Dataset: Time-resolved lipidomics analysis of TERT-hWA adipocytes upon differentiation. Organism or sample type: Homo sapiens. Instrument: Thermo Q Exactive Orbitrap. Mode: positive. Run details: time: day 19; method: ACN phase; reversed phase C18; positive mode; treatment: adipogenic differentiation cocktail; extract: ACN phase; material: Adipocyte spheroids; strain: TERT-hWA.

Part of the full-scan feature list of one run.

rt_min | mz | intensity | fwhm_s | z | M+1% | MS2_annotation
0.77 | 352.8976 | 1.4e7 | 8 | - | - |
0.77 | 342.8689 | 1.3e7 | 8 | - | - |
0.77 | 410.8564 | 1.1e7 | 8 | - | - |
0.77 | 400.8277 | 9.5e6 | 8 | - | - |
0.77 | 402.8247 | 9.1e6 | 8 | - | - |
0.77 | 284.9103 | 8.6e6 | 8 | - | - |
0.77 | 392.7958 | 8.5e6 | 8 | - | - |
0.77 | 420.8853 | 8.2e6 | 8 | - | - |
0.77 | 274.8814 | 8.2e6 | 8 | - | - |
0.77 | 332.8400 | 8.2e6 | 8 | - | - |
0.77 | 344.8658 | 7.8e6 | 8 | - | - |
0.77 | 261.1310 | 7.5e6 | 8 | - | - |
0.77 | 334.8370 | 7.5e6 | 8 | - | - |
0.77 | 294.9391 | 7.3e6 | 8 | - | - |
0.77 | 362.9264 | 7.2e6 | 8 | - | - |
0.77 | 412.8534 | 7.1e6 | 8 | - | - |
0.77 | 468.8152 | 6.2e6 | 11 | - | - |
0.77 | 478.8440 | 5.9e6 | 11 | - | - |
0.77 | 276.8785 | 5.4e6 | 8 | - | - |
0.77 | 305.1572 | 4.5e6 | 8 | - | - |
0.77 | 488.8730 | 4.1e6 | 11 | - | - |
0.77 | 354.8946 | 4.1e6 | 8 | - | - |
0.77 | 430.9143 | 4.0e6 | 11 | - | - |
0.77 | 546.8315 | 4.0e6 | 11 | - | - |
0.77 | 480.8411 | 3.6e6 | 11 | - | - |
0.77 | 404.8215 | 3.0e6 | 11 | - | - |
0.77 | 286.9073 | 2.7e6 | 8 | - | - |
0.77 | 422.8822 | 2.7e6 | 11 | - | - |
0.77 | 349.1833 | 2.3e6 | 8 | - | - |
0.77 | 556.8604 | 2.3e6 | 11 | - | - |
0.77 | 548.8285 | 2.2e6 | 11 | - | - |
0.77 | 498.9017 | 1.8e6 | 11 | - | - |
0.77 | 614.8187 | 1.7e6 | 11 | - | - |
0.77 | 490.8696 | 1.5e6 | 11 | - | - |
0.77 | 437.2362 | 1.2e6 | 8 | - | - |
0.77 | 432.2810 | 9.0e5 | 11 | - | - |
0.77 | 297.1017 | 6.9e5 | 8 | - | - |
0.77 | 525.2886 | 6.7e5 | 11 | - | - |
0.77 | 569.3152 | 5.4e5 | 8 | - | - |
0.77 | 262.2015 | 5.1e5 | 8 | - | - |
0.77 | 613.3413 | 2.9e5 | 11 | - | - |
0.77 | 284.1844 | 2.7e5 | 14 | - | - |
0.81 | 275.1467 | 1.7e6 | 11 | - | - |
0.81 | 393.2097 | 1.3e6 | 11 | - | - |
0.81 | 344.2281 | 1.1e6 | 11 | - | - |
0.81 | 300.2019 | 1.0e6 | 11 | - | - |
0.81 | 289.1261 | 9.4e5 | 8 | - | - |
0.81 | 481.2624 | 8.4e5 | 11 | - | - |
0.81 | 388.2544 | 8.1e5 | 11 | - | - |
0.81 | 476.3071 | 6.5e5 | 11 | - | - |
0.81 | 256.1757 | 5.0e5 | 11 | - | - |
0.81 | 283.1754 | 4.3e5 | 11 | - | - |
0.81 | 259.1154 | 4.2e5 | 11 | - | - |
0.81 | 310.9130 | 4.0e5 | 11 | - | - |
0.81 | 564.3599 | 3.8e5 | 11 | - | - |
0.81 | 378.9007 | 3.7e5 | 11 | - | - |
0.81 | 258.1104 | 3.6e5 | 14 | - | - |
0.81 | 520.3334 | 3.4e5 | 11 | - | - |
0.81 | 362.2417 | 3.1e5 | 8 | - | - |
0.81 | 267.1449 | 3.0e5 | 11 | - | - |
0.81 | 608.3864 | 2.4e5 | 11 | - | - |
0.86 | 367.1326 | 6.3e6 | 8 | 1 | 19 |
0.86 | 261.0752 | 5.3e6 | 8 | - | - |
0.86 | 273.1675 | 2.5e6 | 8 | 1 | 10 |
0.86 | 358.1223 | 2.2e6 | 8 | 1 | 18 |
0.86 | 267.1570 | 2.0e6 | 8 | - | - |
0.86 | 389.1146 | 1.5e6 | 8 | 1 | 15 |
0.86 | 309.1270 | 1.4e6 | 14 | - | - |
0.86 | 421.2414 | 1.3e6 | 8 | - | - |
0.86 | 284.2071 | 1.3e6 | 16 | - | - |
0.86 | 257.2227 | 9.0e5 | 8 | - | - |
0.86 | 416.2860 | 8.5e5 | 8 | - | - | C18H42NO9+
0.86 | 331.2094 | 6.4e5 | 8 | - | - |
0.86 | 301.1412 | 6.3e5 | 22 | 1 | 18 |
0.86 | 283.1519 | 4.7e5 | 16 | - | - |
0.86 | 490.3230 | 4.6e5 | 8 | - | - |
0.86 | 259.1519 | 4.0e5 | 14 | - | - |
0.86 | 286.1268 | 3.8e5 | 8 | - | - |
0.86 | 257.1361 | 3.8e5 | 14 | - | - |
0.86 | 372.2596 | 3.7e5 | 8 | - | - |
0.86 | 335.1254 | 3.6e5 | 22 | 1 | 22 |
0.86 | 347.2034 | 3.4e5 | 8 | - | - |
0.86 | 273.1308 | 3.4e5 | 14 | - | - |
0.86 | 553.3203 | 3.0e5 | 8 | - | - |
0.86 | 309.1675 | 2.9e5 | 19 | - | - |
0.86 | 430.3017 | 2.7e5 | 8 | - | - |
0.86 | 328.2332 | 2.7e5 | 8 | - | - |
0.86 | 386.2754 | 2.7e5 | 8 | - | - |
0.86 | 298.2228 | 2.5e5 | 8 | - | - |
0.86 | 342.2491 | 2.5e5 | 8 | - | - |
0.86 | 251.1258 | 2.3e5 | 16 | - | - |
0.86 | 283.1311 | 2.3e5 | 8 | - | - |
0.86 | 534.3496 | 2.3e5 | 8 | - | - |
0.86 | 457.2778 | 2.1e5 | 19 | - | - |
0.86 | 351.0997 | 2.1e5 | 27 | - | - |
0.86 | 460.3123 | 2.1e5 | 8 | - | - |
0.86 | 548.3650 | 2.1e5 | 11 | - | - |
0.86 | 383.2044 | 1.9e5 | 24 | - | - |
0.90 | 268.1770 | 1.6e6 | 11 | - | - |
0.90 | 299.1105 | 1.2e6 | 11 | - | - |
0.90 | 251.1857 | 9.5e5 | 11 | 1 | 13 | C12H27O5+
0.90 | 269.1362 | 9.4e5 | 11 | - | - |
0.90 | 255.1570 | 5.0e5 | 16 | - | - |
0.90 | 268.2121 | 4.2e5 | 16 | - | - |
0.90 | 252.2173 | 3.5e5 | 16 | - | - |
0.90 | 315.1782 | 2.5e5 | 16 | - | - |
0.90 | 309.2275 | 2.3e5 | 16 | - | - |
0.90 | 265.1414 | 2.3e5 | 19 | - | - |
0.90 | 277.1286 | 2.3e5 | 16 | - | - |
0.90 | 384.2961 | 2.1e5 | 8 | - | - |
0.95 | 451.1652 | 2.4e6 | 11 | 1 | 22 |
0.95 | 468.1919 | 2.0e6 | 11 | 1 | 22 |
0.95 | 265.1890 | 1.9e6 | 8 | - | - |
0.95 | 261.1104 | 1.7e6 | 11 | - | - |
0.95 | 473.1473 | 9.8e5 | 11 | - | - |
0.95 | 496.2232 | 3.7e5 | 8 | - | - |
0.95 | 251.1625 | 1.9e5 | 22 | - | - |
0.99 | 299.2696 | 1.5e6 | 8 | - | - | C17H35N2O2+
0.99 | 279.0937 | 6.3e5 | 11 | - | - |
0.99 | 379.2458 | 4.9e5 | 11 | - | - | C20H36NaO5+
0.99 | 262.2381 | 2.2e5 | 8 | - | - |
1.04 | 277.1777 | 7.4e5 | 11 | - | - |
1.04 | 317.1362 | 4.0e5 | 8 | - | - |
1.04 | 300.2536 | 3.3e5 | 11 | - | - |
1.04 | 272.1858 | 2.7e5 | 11 | - | - |
1.08 | 437.1938 | 2.1e6 | 14 | 1 | 26 |
1.08 | 453.1680 | 1.9e6 | 14 | 1 | 26 |
1.08 | 327.0082 | 1.3e6 | 11 | - | - |
1.08 | 329.0053 | 1.2e6 | 11 | - | - |
1.08 | 372.0663 | 8.8e5 | 11 | - | - |
1.08 | 374.0632 | 8.2e5 | 11 | - | - |
1.08 | 318.1913 | 8.2e5 | 11 | - | - | C15H28NO6+
1.08 | 375.3372 | 5.2e5 | 8 | - | - | C24H43N2O+
1.08 | 361.2350 | 5.2e5 | 19 | - | - | C20H34NaO4+
1.08 | 323.1467 | 3.6e5 | 11 | - | - |
1.08 | 331.0023 | 3.6e5 | 11 | - | - |
1.08 | 360.0876 | 3.5e5 | 13 | - | - |
1.08 | 346.2226 | 2.6e5 | 8 | - | - |
1.08 | 504.2766 | 2.5e5 | 8 | - | - |
1.08 | 299.1832 | 2.3e5 | 13 | - | - |
1.08 | 257.1287 | 2.2e5 | 11 | - | - |
1.13 | 460.2698 | 2.3e7 | 11 | 1 | 29 | C26H38NO6+
1.13 | 432.2386 | 1.7e7 | 11 | 1 | 27 |
1.13 | 415.2119 | 7.8e6 | 11 | 1 | 26 |
1.13 | 446.2541 | 6.1e5 | 11 | - | - |
1.13 | 271.1882 | 3.3e5 | 11 | - | - |
1.13 | 281.1385 | 2.5e5 | 11 | - | - |
1.22 | 321.2426 | 4.2e5 | 19 | 1 | 20 |
1.22 | 384.3112 | 3.4e5 | 19 | 1 | 23 |
1.22 | 279.1956 | 2.1e5 | 16 | - | - |
1.26 | 432.2515 | 2.1e7 | 11 | 1 | 23 |
1.26 | 387.1934 | 9.3e6 | 11 | 1 | 21 |
1.26 | 404.2201 | 5.4e6 | 11 | 1 | 21 |
1.26 | 409.1755 | 5.3e6 | 11 | 1 | 20 |
1.26 | 425.1495 | 1.9e6 | 11 | 1 | 20 |
1.26 | 458.2476 | 8.4e5 | 8 | - | - |
1.26 | 418.2356 | 5.2e5 | 8 | - | - |
1.26 | 290.2693 | 4.9e5 | 14 | 1 | 20 |
1.26 | 375.1992 | 4.8e5 | 11 | 1 | 23 |
1.26 | 450.2021 | 3.8e5 | 8 | - | - |
1.26 | 488.3144 | 3.4e5 | 8 | - | - |
1.26 | 324.2747 | 2.8e5 | 11 | - | - | C16H38NO5+
1.26 | 307.2481 | 2.6e5 | 8 | - | - | C16H35O5+
1.26 | 343.2957 | 2.3e5 | 14 | - | - | C19H39N2O3+
1.31 | 272.2587 | 3.6e5 | 14 | 1 | 17 |
1.35 | 354.2854 | 7.2e6 | 11 | 1 | 19 | C17H40NO6+
1.35 | 382.3168 | 7.8e5 | 8 | - | - |
1.35 | 372.1364 | 4.4e5 | 14 | 1 | 20 |
1.40 | 474.3074 | 2.8e5 | 8 | - | - |
1.44 | 348.2385 | 1.3e6 | 8 | - | - |
1.44 | 320.2072 | 1.3e6 | 11 | - | - |
1.44 | 304.3003 | 4.7e5 | 11 | 1 | 21 | C21H38N [M]+
1.44 | 325.1626 | 4.0e5 | 8 | - | - |
1.44 | 360.3112 | 2.5e5 | 13 | 1 | 20 |
1.53 | 322.2380 | 2.0e6 | 11 | - | - |
1.53 | 294.2068 | 1.9e6 | 11 | - | - | C17H28NO3+
1.53 | 388.2124 | 5.5e5 | 11 | - | - |
1.53 | 343.1545 | 2.0e5 | 8 | - | - |
1.58 | 311.1834 | 3.1e5 | 11 | - | - |
1.62 | 267.1959 | 9.3e5 | 11 | 1 | 16 |
1.62 | 313.2852 | 7.6e5 | 8 | 1 | 20 | C18H37N2O2+
1.62 | 312.2536 | 4.9e5 | 11 | - | - |
1.67 | 358.2017 | 2.1e7 | 8 | 1 | 24 | C21H28NO4+
1.67 | 313.1437 | 1.1e7 | 8 | 1 | 21 |
1.67 | 335.1256 | 4.5e6 | 8 | 1 | 20 |
1.67 | 351.0998 | 2.2e6 | 8 | 1 | 18 |
1.71 | 330.1704 | 3.0e5 | 11 | - | - |
1.71 | 357.1476 | 2.8e5 | 14 | 1 | 17 |
1.71 | 344.1860 | 2.3e5 | 11 | - | - | C20H26NO4+
1.71 | 708.4901 | 2.2e5 | 11 | - | - |
1.76 | 664.4640 | 2.8e5 | 11 | 1 | 37 | C34H66NO11+
1.81 | 620.4378 | 3.4e5 | 11 | 1 | 37 | C32H62NO10+
1.85 | 312.2302 | 1.4e6 | 13 | 1 | 15 |
1.85 | 576.4116 | 3.6e5 | 11 | 1 | 41 |
1.85 | 463.3434 | 2.3e5 | 11 | 2 | 55 |
1.89 | 279.1595 | 9.6e6 | 11 | 1 | 17 | C16H23O4+
1.89 | 324.2172 | 8.2e6 | 11 | 1 | 19 | C18H30NO4+
1.89 | 267.1723 | 3.6e6 | 11 | 1 | 14 | C12H28O4P+
1.89 | 301.1414 | 3.3e6 | 11 | 1 | 18 |
1.89 | 317.1154 | 3.9e5 | 11 | - | - |
